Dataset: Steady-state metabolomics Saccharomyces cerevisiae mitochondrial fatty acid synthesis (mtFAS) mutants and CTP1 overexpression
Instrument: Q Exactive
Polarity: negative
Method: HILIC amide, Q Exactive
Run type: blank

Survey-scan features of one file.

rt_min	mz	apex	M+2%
2.80	242.116	1.1e6	-
2.80	358.153	1.0e6	-
2.80	329.127	1.0e6	-
2.80	318.121	1.0e6	-
2.81	216.089	6.6e6	-
2.81	188.094	6.2e6	-
2.81	82.041	6.1e6	-
2.81	162.079	6.0e6	-
2.81	135.068	5.7e6	-
2.81	223.074	5.7e6	-
2.81	197.083	5.0e6	-
2.81	266.116	4.9e6	-
2.81	255.100	4.1e6	-
2.81	226.073	4.0e6	-
2.81	170.072	4.0e6	-
2.81	257.116	3.5e6	-
2.81	253.121	3.3e6	-
2.81	149.083	3.2e6	-
2.81	235.074	3.2e6	-
2.81	146.047	3.0e6	-
2.81	240.100	3.0e6	-
2.81	267.100	2.9e6	-
2.81	215.105	2.8e6	-
2.81	218.105	2.8e6	-
2.81	276.100	2.7e6	-
2.81	280.131	2.6e6	-
2.81	291.111	2.5e6	-
2.81	254.116	2.5e6	-
2.81	236.094	2.3e6	-
2.81	254.105	2.2e6	-
2.81	294.111	2.2e6	-
2.81	209.058	2.1e6	-
2.81	110.073	2.0e6	-
2.81	281.116	2.0e6	-
2.81	173.066	1.9e6	-
2.81	202.110	1.9e6	-
2.81	262.084	1.9e6	-
2.81	280.095	1.9e6	-
2.81	211.063	1.8e6	-
2.81	238.093	1.8e6	-
2.81	265.084	1.8e6	-
2.81	185.066	1.7e6	-
2.81	180.032	1.6e6	-
2.81	228.100	1.5e6	-
2.81	226.093	1.4e6	-
2.81	225.078	1.4e6	-
2.81	145.040	1.4e6	-
2.81	344.137	1.3e6	-
2.81	174.050	1.3e6	-
2.81	217.109	1.3e6	-
2.81	261.089	1.3e6	-
2.81	152.083	1.3e6	-
2.81	170.060	1.2e6	-
2.81	232.120	1.1e6	-
2.81	153.031	1.1e6	-
2.81	319.106	1.0e6	-
2.81	333.122	9.9e5	-
2.81	207.068	9.6e5	-
2.81	141.021	5.7e6	-
2.81	117.021	5.7e6	-
2.81	132.021	3.9e6	-
2.81	124.015	3.5e6	-
2.81	145.016	3.2e6	-
2.81	118.005	3.1e6	-
2.81	121.060	3.0e6	-
2.81	186.042	2.4e6	-
2.81	174.042	2.2e6	-
2.81	171.031	2.1e6	-
2.81	160.071	2.1e6	-
2.81	156.032	1.9e6	-
2.81	122.056	1.9e6	-
2.81	168.032	1.7e6	-
2.81	107.013	1.6e6	-
2.81	128.026	1.6e6	-
2.81	128.013	1.5e6	-
2.81	221.058	1.5e6	-
2.81	144.032	1.1e6	-
2.81	145.028	9.7e5	-
2.82	108.021	4.7e6	-
2.82	121.028	3.9e6	-
2.82	208.063	2.9e6	-
2.82	103.018	2.2e6	-
2.82	103.031	2.2e6	-
2.82	105.034	1.3e6	-
2.82	93.013	9.9e5	-
2.82	82.030	5.1e6	-
2.84	184.027	1.1e6	-
2.84	248.069	1.1e6	-
2.84	197.058	2.5e6	-
2.84	130.029	2.1e6	-
2.84	198.042	2.0e6	-
2.84	131.013	1.3e6	-
2.84	236.069	1.2e6	-
2.84	134.000	1.1e6	-
2.85	106.045	5.1e6	-
2.85	130.046	4.0e6	-
2.85	102.010	2.7e6	-
2.85	121.056	1.7e6	-
2.85	109.005	1.0e6	-
2.85	82.041	6.5e6	-
2.86	250.084	2.9e6	-
2.86	279.111	2.2e6	-
2.88	283.264	1.4e6	-
2.89	229.121	1.0e6	-
2.89	152.083	9.8e5	-
2.90	106.018	1.1e6	-
2.91	82.041	5.8e6	-
2.91	106.030	1.1e6	-
2.91	106.078	1.0e6	-
2.91	214.073	6.6e6	-
2.91	264.100	5.3e6	-
2.91	251.105	5.2e6	-
2.91	199.074	4.7e6	-
2.91	201.089	4.0e6	-
2.91	222.078	4.0e6	-
2.91	148.063	3.6e6	-
2.91	249.089	3.6e6	-
2.91	278.116	3.2e6	-
2.91	305.127	2.7e6	-
2.91	282.111	2.3e6	-
2.91	303.111	2.2e6	-
2.91	265.120	2.1e6	-
2.91	317.127	2.0e6	-
2.91	290.116	1.9e6	-
2.91	280.095	1.8e6	-
2.91	270.111	1.8e6	-
2.91	344.137	1.7e6	-
2.91	185.058	1.6e6	-
2.91	268.131	1.6e6	-
2.91	148.071	1.5e6	-
2.91	321.121	1.4e6	-
2.91	335.137	1.3e6	-
2.91	254.080	1.3e6	-
2.91	267.111	1.2e6	-
2.91	292.095	1.2e6	-
2.91	333.121	1.1e6	-
2.91	315.111	1.1e6	-
2.91	265.095	1.1e6	-
2.91	318.122	1.1e6	-
2.91	89.018	1.0e6	-
2.91	178.082	1.0e6	-
2.91	240.108	9.8e5	-
2.91	274.084	9.6e5	-
2.92	141.021	6.6e6	-
2.92	223.074	6.5e6	-
2.92	188.058	5.4e6	-
2.92	181.052	4.5e6	-
2.92	144.044	4.5e6	-
2.92	187.074	4.1e6	-
2.92	144.021	3.8e6	-
2.92	160.063	3.8e6	-
2.92	238.085	3.7e6	-
2.92	146.047	3.2e6	-
2.92	197.058	3.1e6	-
2.92	235.074	3.0e6	-
2.92	250.085	3.0e6	-
2.92	171.031	2.8e6	-
2.92	133.016	2.7e6	-
2.92	167.036	2.7e6	-
2.92	156.032	2.7e6	-
2.92	291.111	2.6e6	-
2.92	154.041	2.5e6	-
2.92	114.010	2.5e6	-
2.92	279.111	2.5e6	-
2.92	168.032	2.4e6	-
2.92	106.046	2.4e6	-
2.92	239.069	2.4e6	-
2.92	198.042	2.3e6	-
2.92	173.066	2.3e6	-
2.92	209.058	2.2e6	-
2.92	194.047	2.1e6	-
2.92	140.026	2.1e6	-
2.92	180.032	2.1e6	-
2.92	230.068	1.9e6	-
2.92	169.039	1.9e6	-
2.92	185.071	1.9e6	-
2.92	221.058	1.9e6	-
2.92	263.105	1.8e6	-
2.92	128.026	1.7e6	-
2.92	197.047	1.7e6	-
2.92	172.027	1.7e6	-
2.92	183.042	1.7e6	-
2.92	183.031	1.6e6	-
2.92	142.016	1.6e6	-
2.92	224.058	1.6e6	-
2.92	157.016	1.5e6	-
2.92	128.013	1.4e6	-
2.92	175.026	1.4e6	-
2.92	195.043	1.4e6	-
2.92	144.032	1.4e6	-
2.92	184.026	1.3e6	-
2.92	157.060	1.3e6	-
2.92	121.005	1.2e6	-
2.92	251.069	1.2e6	-
2.92	204.053	1.2e6	-
2.92	188.066	1.1e6	-
2.92	169.016	1.1e6	-
2.92	247.074	1.1e6	-
2.92	207.042	1.1e6	-
2.92	108.034	1.0e6	-
